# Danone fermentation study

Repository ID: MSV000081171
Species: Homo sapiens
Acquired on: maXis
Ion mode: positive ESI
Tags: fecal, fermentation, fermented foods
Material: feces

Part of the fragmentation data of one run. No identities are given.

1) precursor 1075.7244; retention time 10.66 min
87.0415(1070)  117.0856(784)
203.1314(554)  229.1552(784)
601.2857(707)  621.3933(746)
709.4875(535)  721.4935(554)
803.2136(612)  909.5671(631)
995.7287(554)  997.6694(650)
1030.7366(535)  1047.7445(841)
1048.1736(535)  1048.2297(2141)
1048.3033(669)  1048.6617(937)
1048.7360(669)  1052.7214(861)
1053.2180(1797)  1053.7504(1033)
1054.9954(554)  1073.2206(1492)
1073.2639(1205)  1073.3486(593)
1073.7500(3957)  1075.7291(9999)

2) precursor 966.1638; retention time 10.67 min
87.0491(907)  117.0927(518)
198.1241(907)  216.9213(626)
283.1696(886)  306.1951(778)
309.1192(561)  706.1475(1404)
802.8755(540)  814.1884(540)
826.8384(821)  864.5843(1058)
876.6674(669)  897.7977(540)
943.1563(842)  943.6789(799)
949.5469(561)  961.6083(1144)
961.7152(1080)  962.1597(1361)
962.6741(1144)  963.1821(2311)
963.5892(713)  963.6757(2549)
963.8386(778)  964.1786(778)
964.6632(799)  966.1616(9999)

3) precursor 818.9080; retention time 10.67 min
87.0425(3630)  117.0900(1815)
229.1362(1723)  258.1548(1230)
325.8904(1200)  349.6907(1261)
363.1582(1323)  476.2863(1323)
543.3628(1507)  622.4490(1200)
685.4365(1999)  706.4834(2185)
706.8473(1169)  725.4631(1323)
768.5323(1230)  787.0499(2215)
803.5653(1354)  806.2139(1692)
814.5358(2307)  815.0380(8368)
815.2496(1261)  815.5554(9999)
815.9691(1846)  816.0610(8983)
816.5549(7631)  817.0828(1384)
817.1683(1446)

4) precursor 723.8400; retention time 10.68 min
81.0314(1522)  87.0445(4480)
99.0816(779)  115.0745(779)
200.1222(891)  283.2631(1286)
295.8611(1324)  351.2210(842)
505.3265(990)  663.4453(1114)
685.4362(9999)  686.4413(3391)
706.1539(3242)  706.4859(1782)
706.8095(1163)  707.4562(866)
719.9996(1126)  720.5016(817)
721.4301(1286)  721.4999(2822)
721.8458(1361)  723.8301(4899)

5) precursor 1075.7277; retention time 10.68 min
87.0437(1171)  145.0868(471)
157.1208(601)  169.1924(460)
233.1768(310)  335.1552(350)
337.0752(330)  445.2904(430)
451.2831(320)  706.4734(511)
712.9729(380)  803.2296(370)
849.9880(380)  919.6394(400)
995.6665(380)  1038.1602(390)
1047.7263(370)  1048.2314(781)
1048.7278(440)  1052.7084(530)
1053.2308(680)  1053.7191(420)
1055.2766(330)  1061.4432(320)
1073.2642(1451)  1073.7590(2442)
1074.1293(340)  1075.7169(9999)

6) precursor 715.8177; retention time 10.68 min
81.0297(979)  87.0448(2238)
117.0922(1445)  157.1181(1726)
200.1326(1166)  227.8150(1002)
257.1622(909)  285.8519(1493)
331.2382(886)  337.1070(1305)
394.0359(1049)  417.2437(932)
423.2656(1166)  438.8071(1562)
466.3109(1375)  486.3002(1026)
533.3366(1959)  591.3884(909)
622.4163(956)  712.1435(2308)
713.8402(1212)  714.1687(839)
715.8182(9999)

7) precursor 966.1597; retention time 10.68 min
157.1202(676)  204.1360(698)
226.9502(946)  254.1517(810)
273.1884(721)  479.1360(721)
609.3700(676)  665.7953(969)
706.8220(1103)  781.2323(766)
802.4282(698)  802.8780(1351)
822.2197(1103)  882.1314(766)
921.6007(1216)  925.0685(721)
943.1327(991)  944.6406(856)
945.1387(788)  961.6470(1284)
962.1788(2634)  963.0851(743)
963.1446(1216)  963.1934(1756)
963.6870(1802)  964.1705(901)
964.2166(1014)  966.1639(9999)

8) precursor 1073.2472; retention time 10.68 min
87.0439(9999)  184.8683(1878)
200.9265(1878)  203.0967(2181)
215.1615(2546)  224.1662(1758)
226.9323(1940)  459.8923(1999)
586.9683(1878)  655.0573(1999)
701.5919(1697)  707.0956(1758)
747.4824(1576)  856.2437(1817)
901.6068(1697)  909.1097(1637)
933.1360(1576)  1031.1068(1697)
1031.7395(1637)  1046.7191(2242)
1047.7223(2363)  1052.7089(2303)
1052.7542(1999)  1053.1887(1637)
1053.7175(1697)  1054.2657(2181)
1070.7214(1817)  1073.2546(8608)

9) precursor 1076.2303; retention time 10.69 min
87.0442(1267)  99.0864(352)
145.0832(391)  203.1293(415)
360.2476(305)  467.3368(258)
707.1731(305)  747.3370(305)
796.5506(352)  803.2256(376)
1021.0219(266)  1035.0409(266)
1047.7261(337)  1048.2107(587)
1048.7330(391)  1049.2957(454)
1050.5579(297)  1052.7177(469)
1053.2213(712)  1054.7241(407)
1055.9625(305)  1073.2417(2221)
1073.7462(1783)  1074.0103(305)
1074.2501(1205)  1074.3131(407)
1074.6891(289)  1076.2271(9999)

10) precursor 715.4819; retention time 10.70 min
87.0442(1303)  108.0842(902)
115.0763(1553)  117.0885(1729)
157.1268(1027)  175.1323(1002)
255.1598(1403)  291.2164(1027)
325.2109(1378)  335.2100(1027)
483.0681(1153)  621.4189(977)
645.5990(927)  664.6237(1053)
683.9590(952)  689.9705(1177)
707.9180(1278)  710.2628(1002)
711.0786(977)  711.7983(1628)
712.1454(1679)  712.4818(2256)
712.5789(1078)  713.5045(1328)
713.7205(952)  713.8331(2005)
715.4819(9999)

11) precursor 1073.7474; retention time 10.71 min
87.0432(7221)  99.0803(1389)
186.1217(794)  200.1132(918)
203.1256(893)  252.8760(720)
337.1296(745)  533.3229(943)
559.8516(769)  583.4290(769)
758.4786(745)  803.5718(843)
879.6002(968)  988.6437(893)
989.0667(843)  994.6838(769)
1047.7455(843)  1052.7162(1514)
1053.2395(2085)  1054.2512(943)
1054.6984(769)  1070.2003(745)
1070.7568(1415)  1071.0178(1116)
1071.2423(745)  1071.7854(1761)
1072.2037(843)  1073.7518(9999)

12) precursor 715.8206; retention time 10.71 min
81.0300(1777)  82.0739(1220)
117.0884(1568)  200.1223(1254)
244.1613(1254)  286.8196(1394)
286.8622(1499)  291.2258(1533)
311.6793(1220)  333.2274(1185)
337.1078(2754)  344.2286(1290)
409.7758(1394)  437.7838(1324)
445.2802(1881)  553.8655(1185)
575.3906(1463)  582.9080(1394)
612.4426(1254)  705.3513(1359)
711.7984(1603)  712.1282(2509)
712.4708(2265)  713.8379(1359)
713.9973(1463)  714.1682(2405)
715.8160(9999)

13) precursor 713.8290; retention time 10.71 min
87.0427(8280)  157.0994(2536)
163.0002(3283)  175.1292(3432)
200.1194(4104)  247.8311(3581)
257.1609(4401)  335.8990(2986)
359.2055(2837)  371.9331(2685)
372.2734(2612)  417.2455(4553)
423.2732(4104)  437.2736(4030)
466.2974(3581)  511.1972(2462)
612.3931(2536)  639.2808(2462)
695.4973(2536)  700.8159(2536)
710.4749(4553)  711.1533(4104)
711.4705(9999)  711.5783(2612)
711.8064(4030)  712.1327(6640)
713.8253(3730)

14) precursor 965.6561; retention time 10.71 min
216.9234(958)  337.1042(709)
589.1313(709)  686.9899(536)
725.4825(785)  762.4442(671)
768.8571(881)  788.7227(728)
793.5128(575)  805.8693(958)
901.6253(632)  921.6152(1016)
930.6202(594)  938.1572(843)
942.5829(671)  942.6724(555)
943.9337(613)  961.1153(1111)
961.1744(1130)  961.3410(536)
961.6523(1188)  961.6949(862)
962.1726(1360)  962.6680(977)
962.6910(1207)  963.1716(1954)
963.6627(1092)  965.6616(9999)

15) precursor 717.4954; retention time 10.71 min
87.0440(4074)  193.1053(952)
228.1420(873)  233.1814(2275)
255.1526(1164)  283.2671(1428)
288.1863(873)  379.7391(846)
380.7473(952)  444.8503(979)
447.2701(846)  467.8045(873)
475.2841(1084)  545.3676(979)
553.7776(926)  563.3703(1296)
583.2949(1164)  621.4236(900)
622.4250(979)  677.4657(1084)
709.6478(873)  713.8358(1217)
714.4282(846)  715.1815(900)
715.2726(979)  715.4872(4628)
715.6244(1428)  715.8204(9999)

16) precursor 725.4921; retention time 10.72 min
81.0307(339)  87.0438(1032)
101.0952(215)  117.0884(311)
175.1321(236)  229.1413(295)
233.1717(350)  258.1633(242)
287.1781(197)  295.8529(222)
495.3325(265)  587.5505(194)
621.4163(300)  685.4348(2593)
686.4384(1016)  687.4359(455)
706.1463(666)  706.4860(764)
706.8109(483)  721.5197(215)
722.1749(270)  723.1631(1332)
723.4988(1819)  723.8386(1340)
725.4946(9999)

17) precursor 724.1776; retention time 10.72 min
81.0307(955)  87.0440(1947)
99.0803(1077)  117.0905(1592)
175.1333(1377)  200.1259(1245)
203.1267(1001)  233.1725(1030)
267.1750(787)  447.3018(927)
677.4537(721)  685.3674(871)
685.4351(9999)  686.4371(2678)
687.4401(777)  706.4945(889)
720.4985(702)  721.5031(1265)
721.8530(955)  724.1719(2275)

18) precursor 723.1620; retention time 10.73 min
87.0441(3845)  99.0795(1124)
117.0873(1693)  175.1297(1534)
200.1218(1012)  203.1282(2136)
229.1423(1361)  233.1704(1266)
313.1967(1186)  344.8948(1108)
495.8215(1076)  496.3307(1440)
505.3338(1424)  553.8752(1044)
561.3603(1345)  685.4345(9999)
686.4439(3244)  720.5867(1186)
721.5051(2120)  723.1655(4921)

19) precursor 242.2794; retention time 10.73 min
86.1044(8713)  106.9473(5805)
127.1434(7097)  158.9634(7421)
176.0675(9999)  239.1638(9680)

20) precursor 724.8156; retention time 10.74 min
81.0310(663)  87.0433(1354)
117.0896(497)  157.1208(484)
186.1219(392)  200.1202(649)
229.1343(410)  233.1758(622)
258.1639(654)  447.2974(732)
467.3160(442)  621.4211(401)
685.4388(3490)  686.4412(1677)
687.4467(410)  706.1547(1184)
706.4890(865)  721.5012(774)
722.1905(493)  722.5129(534)
723.1605(1860)  724.8188(9999)

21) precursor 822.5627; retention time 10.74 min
81.0316(456)  87.0430(900)
101.0745(479)  117.0920(524)
157.1198(490)  174.8364(467)
186.1294(502)  200.1186(547)
203.1315(524)  256.1636(490)
258.1644(524)  510.8127(627)
798.2606(627)  802.8896(1448)
803.2155(3068)  803.5668(1026)
803.8961(923)  806.5577(559)
806.8804(866)  807.6030(467)
819.5784(809)  819.8963(1060)
820.2350(3499)  820.5655(3681)
820.6816(650)  820.9105(900)
821.0566(1470)  822.5587(9999)

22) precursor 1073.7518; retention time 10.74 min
81.0306(2877)  87.0432(2389)
157.1111(1460)  200.1088(1725)
226.1257(1239)  287.1814(1283)
293.8238(1372)  341.1973(1327)
371.2416(1681)  417.2433(1283)
505.3615(1327)  511.3627(1239)
524.4957(1814)  563.3961(1239)
707.4449(1681)  806.2086(1327)
853.6166(1416)  971.6072(1372)
1031.7166(1725)  1048.1964(1283)
1052.6954(2478)  1053.2271(2478)
1053.7174(2478)  1067.7494(1416)
1071.2874(1814)  1071.7839(2522)
1072.0920(1372)  1073.7518(9999)

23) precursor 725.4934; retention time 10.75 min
81.0307(207)  87.0438(821)
99.0822(232)  101.0960(206)
117.0902(654)  175.1317(266)
203.1252(178)  215.1479(192)
233.1740(188)  258.1616(183)
305.8687(174)  315.2032(185)
331.2202(200)  389.2655(185)
409.2653(211)  438.2898(178)
447.2923(213)  685.4380(2043)
686.4397(710)  687.4506(218)
706.1476(297)  706.4875(354)
706.8240(186)  722.5162(174)
723.1671(714)  723.5043(1399)
723.8433(1279)  725.4943(9999)

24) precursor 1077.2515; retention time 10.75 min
87.0454(1140)  175.1335(412)
215.1397(324)  447.2912(340)
573.3662(332)  679.4534(459)
680.5031(388)  737.4903(404)
803.5480(340)  854.5923(578)
998.6711(332)  1048.2374(776)
1052.7190(878)  1053.2404(530)
1053.7203(554)  1054.2008(388)
1054.2834(356)  1073.2555(1559)
1073.7538(1456)  1074.2733(1424)
1074.7753(1424)  1075.2679(451)
1075.3376(380)  1075.5691(372)
1075.6215(317)  1075.7245(9999)
1077.2419(8187)

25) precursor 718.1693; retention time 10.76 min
87.0439(4365)  99.0798(2715)
117.0897(3481)  157.1236(1504)
175.1343(2566)  200.1233(2212)
206.1435(1239)  229.1423(1357)
233.1753(1504)  313.1950(2359)
325.2158(2124)  337.1100(1828)
338.1083(1858)  359.1954(1474)
380.7584(1387)  389.2468(1445)
429.2764(2478)  525.3508(1976)
563.3669(1268)  612.4096(2301)
670.4641(1564)  679.4667(1504)
684.4486(1327)  714.7599(2182)
715.4858(5278)  715.8217(9999)
716.1522(5605)  716.4360(1268)

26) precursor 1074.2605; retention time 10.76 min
87.0429(9999)  149.0151(2457)
175.1332(3850)  204.1352(2622)
216.1475(2703)  233.1742(4914)
313.1966(3604)  342.8759(3114)
371.2525(3195)  503.3315(2868)
517.1494(2540)  679.4600(2949)
737.4968(3604)  911.6654(2457)
969.6509(2540)  972.7065(2868)
1024.7651(3195)  1030.7372(3358)
1052.7219(7538)  1053.2198(5487)
1053.7172(6716)  1054.1307(3932)
1054.2706(2540)  1062.7119(2703)
1067.7485(2540)  1069.6818(2540)
1072.2953(3358)  1074.2632(7127)

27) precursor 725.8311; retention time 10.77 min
81.0315(215)  87.0443(573)
99.0795(177)  117.0899(295)
157.1207(175)  175.1333(509)
215.1459(167)  233.1770(236)
247.8250(181)  258.1637(227)
305.8694(212)  325.2190(244)
438.2821(183)  447.2963(219)
496.3273(227)  685.4364(1592)
686.4401(770)  687.4453(267)
706.1547(263)  706.4907(348)
706.8205(285)  718.8436(219)
722.5103(273)  723.1600(869)
723.4993(1342)  723.8326(1058)
724.1821(1227)  725.8296(9999)

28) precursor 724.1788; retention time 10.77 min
81.0315(1029)  87.0443(4365)
99.0821(865)  117.0925(1153)
200.1206(1597)  258.1633(894)
447.2949(1404)  467.3124(914)
563.3708(1173)  621.4210(1846)
679.4631(952)  685.4351(9999)
686.4434(2614)  718.4896(1144)
721.5076(1337)  721.8696(991)
724.1810(3066)

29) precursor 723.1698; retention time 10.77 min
81.0304(2258)  87.0444(3930)
99.0779(1500)  117.0903(3310)
175.1325(1604)  203.1259(2293)
215.1446(1810)  233.1733(1500)
331.2044(1982)  383.2581(1793)
409.2652(1517)  429.2792(1568)
447.2870(2120)  505.3432(1655)
525.8462(1706)  554.3769(1723)
563.3807(1604)  679.4573(1586)
685.4338(9999)  686.4398(5620)
718.1631(1500)  718.5049(2156)
718.8366(1621)  721.4536(1534)
721.5032(3103)  723.1625(4550)

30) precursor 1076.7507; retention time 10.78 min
87.0427(345)  101.1004(198)
157.1076(203)  191.1952(163)
233.1781(203)  313.1904(152)
447.2905(218)  620.3816(157)
649.4097(173)  726.2176(269)
726.5280(183)  737.4988(173)
795.5458(203)  853.5676(218)
911.6094(173)  969.6994(163)
970.6547(168)  1052.7322(198)
1053.2214(315)  1053.7354(188)
1073.2646(1118)  1073.7383(1600)
1074.1157(168)  1074.2592(1255)
1074.3743(188)  1074.6036(157)
1074.7565(848)  1076.7435(9999)

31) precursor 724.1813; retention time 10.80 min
81.0300(1501)  87.0433(5112)
99.0799(2883)  117.0909(4636)
157.1219(1979)  175.1333(3337)
186.1232(2717)  200.1245(1526)
215.1487(2396)  267.1797(2907)
306.2048(2097)  325.2174(2396)
363.9144(1633)  389.2527(1979)
438.2813(1979)  438.7928(1573)
447.2949(2169)  467.3075(1633)
487.3245(1597)  496.8377(1799)
685.4379(9999)  686.4378(5483)
718.4963(1538)  721.4987(2086)
722.5153(1597)  724.1807(8295)

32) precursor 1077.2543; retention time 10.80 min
87.0438(543)  99.0756(305)
157.1254(197)  175.1367(238)
233.1760(229)  389.2503(215)
505.3262(287)  591.3674(233)
725.8235(184)  737.5148(224)
795.5558(220)  911.6234(247)
969.6729(251)  975.7125(197)
997.2560(211)  1053.2251(583)
1053.7197(206)  1054.7662(211)
1073.2407(579)  1073.6859(220)
1073.7577(920)  1074.2196(413)
1074.2714(655)  1074.7736(1243)
1075.2709(489)  1075.6429(363)
1075.7230(3925)  1077.2484(9999)

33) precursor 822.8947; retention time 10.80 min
87.0449(1113)  175.1316(642)
200.1214(713)  203.1256(571)
216.9220(599)  226.9523(642)
258.1239(599)  337.1109(813)
409.2675(942)  438.2909(827)
467.3133(927)  505.3321(556)
679.4608(656)  785.5255(856)
798.3159(585)  802.8997(1698)
803.2223(1384)  803.4481(613)
803.5560(1199)  803.8854(856)
817.4346(571)  819.8965(1954)
820.2264(2954)  820.5684(3511)
820.9011(1399)  821.0355(685)
821.2549(2341)  822.8979(9999)

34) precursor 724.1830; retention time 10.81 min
87.0428(2829)  99.0805(2115)
117.0899(2251)  175.1334(2488)
186.1224(2242)  215.1471(1086)
233.1712(1378)  244.1676(1252)
267.1800(1276)  313.1981(1196)
325.2205(2187)  363.9168(1426)
380.2427(1117)  389.2545(1664)
447.2896(2306)  505.3349(1553)
677.4355(1102)  679.4628(2369)
685.4344(6752)  686.4453(1886)
718.5002(1957)  721.5123(1743)
722.5164(1348)  724.1768(9999)

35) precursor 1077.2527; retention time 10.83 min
99.0797(198)  186.1261(146)
233.1768(159)  319.2094(172)
371.2672(154)  447.2953(247)
679.4532(331)  737.5034(371)
768.8828(216)  795.5437(251)
803.2150(256)  823.5347(146)
851.5476(176)  853.6075(203)
854.6246(194)  911.6301(357)
969.6809(203)  1052.7185(163)
1073.2212(318)  1073.2579(424)
1073.3313(146)  1073.7451(357)
1074.2626(1165)  1074.7777(953)
1075.2692(830)  1075.5750(168)
1075.7274(2855)  1077.2511(9999)

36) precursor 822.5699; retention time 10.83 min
81.0309(514)  87.0429(353)
117.0910(819)  175.1331(385)
234.1759(610)  258.1642(329)
273.2083(345)  368.2803(490)
389.2585(490)  438.2786(337)
496.3079(345)  621.3964(345)
648.1064(337)  691.4658(385)
713.4734(418)  735.5005(522)
802.8925(353)  803.2288(538)
803.9069(450)  807.2661(345)
814.9102(474)  815.2448(474)
819.8978(867)  820.2365(1470)
820.5712(2201)  820.9180(1478)
821.0535(1141)  822.5699(9999)

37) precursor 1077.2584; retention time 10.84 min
87.0453(313)  117.0908(231)
244.1675(119)  389.2473(140)
447.2909(111)  489.2656(109)
621.4192(281)  679.4641(167)
725.8373(117)  737.4934(127)
795.5270(151)  853.5921(164)
854.5825(140)  879.9463(143)
880.4474(127)  911.6268(154)
912.6406(122)  1073.2494(318)
1073.7482(225)  1074.2700(989)
1074.5818(125)  1074.6696(151)
1074.7659(840)  1074.8516(254)
1075.2787(941)  1075.3887(133)
1075.7247(1654)  1077.2517(9999)

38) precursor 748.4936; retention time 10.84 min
149.1295(600)  157.0985(600)
226.9519(1029)  325.2251(703)
365.1360(686)  411.8001(720)
589.3588(600)  608.4331(652)
616.6085(823)  649.4205(755)
669.7944(583)  701.4786(789)
724.8286(772)  725.1709(1115)
725.5010(9999)  725.8350(7323)
726.0507(617)  726.1656(5815)
726.5028(5541)  726.8282(944)
744.5037(1080)  744.8322(635)
744.8655(755)  745.1754(1321)
745.4340(875)  745.5118(2315)
745.6129(840)  748.4958(2556)

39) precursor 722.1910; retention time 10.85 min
81.0304(6567)  99.0807(4780)
117.0907(9374)  175.1340(5590)
228.8153(3574)  247.8288(3806)
267.1770(4895)  305.8665(3667)
380.2463(3967)  389.2496(5937)
408.2598(3132)  409.2679(3271)
409.7596(4594)  438.2867(6122)
447.2886(7470)  467.3104(4802)
467.8072(3574)  496.8262(3388)
505.3374(7494)  525.3507(3549)
554.3799(4152)  563.3687(5639)
621.4166(3713)  679.4633(6586)
685.4375(9999)  718.5173(3061)
719.4955(3481)

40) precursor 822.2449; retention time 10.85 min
115.0769(447)  175.1321(745)
298.8804(479)  337.1005(468)
342.9104(447)  402.9401(564)
438.8003(458)  467.3050(553)
496.8375(702)  554.3722(756)
574.3438(479)  583.3918(606)
626.4001(458)  737.4993(532)
791.4103(458)  795.5474(766)
802.8945(553)  803.2239(1659)
803.5759(585)  814.9340(617)
818.8945(596)  819.2527(468)
819.6456(458)  819.9008(724)
820.2335(1340)  820.5800(4138)
820.6411(468)  822.2329(9999)

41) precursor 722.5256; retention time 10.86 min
81.0311(4065)  117.0903(8979)
157.1195(2873)  175.1322(3962)
186.1214(3571)  233.1742(4065)
247.8289(3708)  267.1776(2534)
286.8615(3078)  305.8733(4711)
325.2164(2805)  344.9040(2822)
363.9131(3112)  371.2419(2839)
383.2581(2739)  389.2473(4506)
409.2656(2907)  438.2861(5082)
447.2917(5507)  496.3299(3657)
505.3349(4812)  525.3478(4472)
563.3763(3078)  583.8945(2705)
621.4205(4421)  679.4669(4863)
685.4333(9999)  718.4965(3623)

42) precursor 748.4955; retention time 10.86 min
195.0980(691)  226.9634(654)
351.2132(878)  365.1263(785)
389.2496(804)  515.0177(710)
583.4776(598)  615.5402(860)
615.5971(860)  625.0513(617)
635.4235(710)  724.8271(1963)
725.1349(1009)  725.5000(9999)
725.8306(5961)  726.1603(9027)
726.2676(785)  726.5118(4917)
726.8376(991)  727.1674(897)
729.8325(654)  730.5096(635)
735.6357(654)  744.8453(1215)
745.1708(1720)  745.3972(729)
745.5082(1439)  746.8387(1589)

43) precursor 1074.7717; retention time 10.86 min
87.0423(1816)  99.0808(2471)
117.0900(1468)  186.1210(1892)
302.2063(2201)  389.2478(1468)
505.3360(2857)  506.3384(2007)
516.3174(1468)  563.3691(1468)
621.4144(1468)  679.4512(1544)
737.4981(2163)  738.4841(1776)
795.5336(2510)  853.5886(2548)
854.5811(1584)  911.6360(3167)
969.6916(2046)  999.1335(2046)
1027.7463(2587)  1048.2170(1390)
1053.7208(1544)  1071.6873(1390)
1071.7875(1506)  1072.2919(2086)
1073.2388(3206)  1074.7706(9999)

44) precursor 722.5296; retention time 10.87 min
87.0433(4665)  99.0784(6044)
117.0907(9999)  157.1205(4487)
175.1333(3366)  186.1239(4802)
233.1733(3110)  267.1780(3444)
302.2066(4113)  305.8744(3188)
380.2462(5473)  389.2523(6713)
409.2656(6259)  438.2955(7026)
438.7908(2951)  447.2915(7499)
467.3078(5019)  467.8094(3366)
496.3257(5292)  496.8293(3051)
505.3358(3327)  525.3478(3542)
554.3766(3740)  563.3772(6908)
603.4037(3149)  621.4173(5649)
679.4525(6674)  685.4372(9330)

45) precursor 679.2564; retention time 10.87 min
283.2575(329)  337.1047(5551)
338.1081(1728)  365.1353(9999)
366.1389(2558)  367.1432(587)
495.2707(458)  551.3300(580)
573.3570(561)  631.3994(335)
632.3982(303)  664.4504(342)
675.9431(316)  677.4092(3222)
677.4885(303)

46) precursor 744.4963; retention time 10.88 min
81.0348(720)  101.0628(720)
226.9533(800)  235.1620(660)
374.2580(840)  433.2782(660)
510.3228(960)  531.8746(700)
645.4665(700)  672.1849(820)
681.4722(660)  701.4700(820)
715.2693(660)  718.6178(720)
719.4865(1040)  725.4944(7678)
725.8262(9817)  726.1690(4059)
726.4849(1799)  728.8159(700)
741.2061(880)  741.3148(700)
741.9791(1240)  742.4315(980)
742.5269(1880)  742.6432(780)
742.8528(1100)  744.5010(9999)

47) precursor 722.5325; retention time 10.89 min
87.0422(4150)  99.0804(9999)
115.0751(3862)  117.0912(9560)
175.1329(9843)  186.1226(7616)
247.8290(5009)  286.8598(6137)
305.8715(6489)  313.1968(5165)
325.2195(9403)  363.9151(5693)
380.2443(3862)  389.2487(8100)
409.2669(7040)  438.2846(8915)
447.2928(8564)  467.3044(6977)
467.8142(6025)  496.3295(5629)
505.3325(6049)  525.3510(7485)
554.3708(5517)  563.3757(5366)
621.4207(4238)  679.4661(7636)
685.4326(7348)  718.8378(4592)

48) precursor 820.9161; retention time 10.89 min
87.0441(4143)  175.1305(2761)
364.2477(3369)  389.2565(4089)
429.2727(2375)  438.7834(2541)
447.2919(2873)  480.3419(2375)
496.8399(2209)  525.8589(4807)
554.3752(2209)  563.3716(2873)
615.5797(2486)  621.4120(3425)
685.4338(2209)  699.9891(2265)
725.8245(4697)  737.4901(2265)
777.5375(2486)  796.5524(2486)
797.5276(2209)  803.2214(2375)
804.5751(2154)  814.8947(3259)
818.3014(2209)  818.5585(3701)
820.9097(9999)

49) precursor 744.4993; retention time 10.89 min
200.1198(1682)  417.2598(721)
423.2612(647)  650.4603(647)
675.5784(629)  676.2994(813)
680.4497(740)  684.4407(647)
721.1519(1054)  724.8241(1239)
725.2993(906)  725.4959(7244)
725.8275(8338)  726.1716(3161)
726.5231(906)  726.8411(1035)
740.8226(629)  741.1455(684)
742.5009(1941)  742.8475(1461)
744.4977(9999)

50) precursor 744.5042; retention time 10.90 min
87.0448(2282)  171.1042(546)
175.1359(616)  203.1219(1456)
316.2015(602)  342.9220(686)
365.1423(812)  400.2298(560)
408.2645(1177)  643.4145(602)
677.2302(518)  725.1024(812)
725.4326(882)  725.4945(5825)
725.7314(742)  725.8217(5756)
726.1639(2788)  726.5008(1540)
726.8446(1135)  741.4968(1036)
741.9843(672)  742.4685(1135)
742.5172(1625)  742.8575(1681)
744.4997(9999)

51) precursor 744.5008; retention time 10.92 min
81.0298(806)  87.0444(1586)
229.1454(708)  272.1834(452)
319.2174(647)  331.0935(745)
475.2902(635)  525.3575(671)
544.8605(464)  583.9095(464)
679.4669(696)  701.4841(806)
725.5050(5005)  725.8307(6409)
725.8922(745)  726.1678(3441)
726.4927(1148)  728.8427(562)
741.4819(928)  742.0103(452)
742.3872(464)  742.4340(513)
742.5117(1598)  742.7578(464)
742.8471(3186)  744.5058(9999)
